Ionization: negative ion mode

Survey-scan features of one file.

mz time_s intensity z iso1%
355.083 51 2.7e1 - -
124.981 52 3.8e1 - -
517.137 53 2.9e1 - -
603.992 53 2.4e1 - -
237.065 53 1.5e1 - -
394.942 54 1.0e1 - -
103.917 54 1.8e1 - -
149.914 55 2.1e1 - -
362.706 55 3.4e1 - -
549.047 56 3.3e1 - -
578.979 56 3.8e1 - -
129.017 57 3.5e1 - -
261.071 57 3.4e1 - -
513.005 57 3.2e1 - -
922.096 57 3.8e1 - -
101.023 57 3.0e1 - -
362.712 58 3.8e1 - -
710.928 58 2.7e1 - -
195.902 58 3.7e1 - -
904.025 58 2.2e1 - -
713.908 58 2.1e1 - -
678.929 59 3.7e1 - -
103.917 59 1.5e1 - -
525.949 60 3.2e1 - -
560.003 60 2.2e1 - -
463.035 60 1.7e1 - -
360.714 60 3.9e1 - -
627.899 60 1.7e1 - -
490.969 60 1.2e1 - -
738.916 61 3.9e1 - -
612.938 61 3.5e1 - -
224.803 61 2.2e1 - -
173.004 61 1.7e1 - -
195.815 61 1.5e1 - -
145.013 61 1.0e1 - -
226.799 62 1.5e1 - -
950.957 62 1.4e1 - -
567.047 62 4.0e1 - -
286.804 62 2.2e1 - -
697.815 62 1.2e1 - -
161.040 62 6.1e0 - -
618.957 63 2.1e1 - -
134.014 63 1.5e1 - -
597.944 63 1.3e1 - -
659.872 63 4.1e1 - -
168.885 63 1.9e1 - -
116.926 63 1.4e1 - -
167.884 63 1.3e1 - -
628.895 63 1.0e1 - -
142.997 64 3.6e1 - -
112.988 64 1.6e1 - -
134.868 64 1.4e1 - -
525.941 64 3.7e1 - -
195.908 64 8.1e0 - -
247.837 65 3.1e1 - -
560.008 65 2.8e1 - -
277.860 65 9.1e0 - -
149.046 65 7.0e0 - -
112.983 66 1.6e1 - -
442.786 66 6.1e0 - -
425.991 66 6.1e0 - -
818.010 66 1.0e1 - -
323.022 67 2.1e1 - -
712.782 67 1.3e1 - -
560.001 68 3.0e1 - -
507.975 68 1.2e1 - -
540.040 68 1.1e1 - -
129.018 68 1.0e1 - -
167.884 68 8.1e0 - -
951.943 68 7.0e0 - -
503.150 69 2.8e1 - -
538.911 69 1.6e1 - -
286.808 69 1.0e1 - -
103.920 69 9.1e0 - -
617.927 70 1.8e1 - -
274.990 70 1.3e1 - -
152.893 70 2.3e1 - -
145.017 70 1.1e1 - -
134.862 70 6.1e0 - -
116.923 71 1.5e1 - -
188.996 72 7.1e0 - -
781.223 72 1.3e1 - -
289.927 72 1.1e1 - -
116.930 72 1.0e1 - -
592.889 72 5.1e0 - -
183.010 73 1.3e1 - -
788.824 73 4.1e0 - -
112.986 73 1.5e1 - -
176.022 74 1.1e1 - -
102.949 74 6.1e0 - -
142.996 74 3.8e1 - -
143.045 74 2.4e1 - -
494.894 74 8.1e0 - -
538.903 74 7.1e0 - -
479.954 74 7.1e0 - -
429.993 74 7.1e0 - -
134.985 74 3.0e0 - -
145.008 75 8.2e0 - -
563.925 75 6.1e0 - -
345.034 75 1.1e1 - -
668.053 75 5.1e0 - -
452.026 76 2.9e1 - -
152.891 76 2.2e1 - -
330.032 76 8.1e0 - -
101.022 76 5.6e0 - -
346.029 76 1.3e1 - -
103.921 76 9.1e0 - -
162.888 76 8.2e0 - -
341.101 77 2.7e1 - -
152.898 77 2.0e1 - -
122.893 77 5.1e0 - -
538.922 78 1.6e1 - -
554.908 78 1.0e1 - -
168.886 78 1.0e1 - -
614.950 78 4.1e0 - -
308.065 79 1.7e1 - -
735.057 79 2.7e1 - -
771.029 79 1.1e1 - -
950.990 79 5.1e0 - -
128.034 80 2.6e1 - -
440.947 80 2.1e1 - -
179.046 80 1.9e1 - -
210.004 80 6.1e0 - -
819.018 80 3.0e1 - -
338.066 80 2.8e1 - -
771.014 80 2.0e1 - -
717.101 80 1.6e1 - -
666.049 80 1.5e1 - -
160.002 80 1.3e1 - -
750.029 80 1.3e1 - -
230.950 80 1.1e1 - -
384.909 81 1.0e1 - -
466.047 81 3.4e1 - -
538.913 81 3.1e1 1 39
488.976 81 1.6e1 - -
315.000 81 1.3e1 - -
196.889 81 1.1e1 - -
606.052 81 8.1e0 - -
466.040 82 4.1e1 - -
686.002 82 5.1e0 - -
376.855 82 5.1e0 - -
167.016 83 2.4e1 - -
538.905 83 3.0e1 - -
788.002 83 2.9e1 - -
769.028 83 2.9e1 - -
196.881 83 1.3e1 - -
820.036 83 8.1e0 - -
867.907 83 6.6e0 - -
387.772 84 1.7e1 - -
570.912 84 1.5e1 - -
1221.070 84 1.2e1 - -
799.039 84 4.0e1 - -
819.004 84 3.0e1 - -
135.970 84 2.7e1 - -
1222.036 84 1.5e1 - -
868.946 84 9.1e0 - -
668.055 85 2.1e1 - -
736.077 85 1.5e1 - -
487.966 85 9.1e0 - -
354.059 85 1.7e1 - -
747.050 86 3.9e1 - -
799.973 86 3.8e1 - -
764.028 86 2.5e1 - -
755.996 86 2.1e1 - -
210.004 86 1.4e1 - -
845.983 86 2.6e1 - -
554.919 86 2.4e1 - -
689.046 86 1.9e1 - -
1024.130 87 3.3e1 - -
665.097 87 3.0e1 - -
756.995 87 2.6e1 - -
696.119 87 1.2e1 - -
652.124 87 9.1e0 - -
697.119 87 4.1e1 - -
1087.133 87 3.9e1 - -
719.067 87 3.7e1 - -
458.953 87 3.2e1 - -
669.070 87 2.1e1 - -
704.029 87 1.9e1 - -
1058.120 87 1.7e1 - -
354.981 87 1.4e1 - -
635.110 87 1.0e1 - -
705.038 88 2.3e1 - -
765.036 88 2.0e1 - -
1107.032 88 1.6e1 - -
226.875 88 1.4e1 - -
386.015 88 1.2e1 - -
390.430 88 8.6e0 - -
1130.040 88 7.1e0 - -
620.026 88 6.1e0 - -
705.027 88 3.5e1 - -
160.006 88 3.3e1 - -
330.032 88 2.7e1 - -
764.011 88 2.3e1 - -
346.034 88 1.5e1 - -
848.956 88 9.1e0 - -
556.902 88 6.8e0 - -
734.061 89 4.1e1 - -
668.073 89 3.6e1 - -
717.076 89 3.3e1 - -
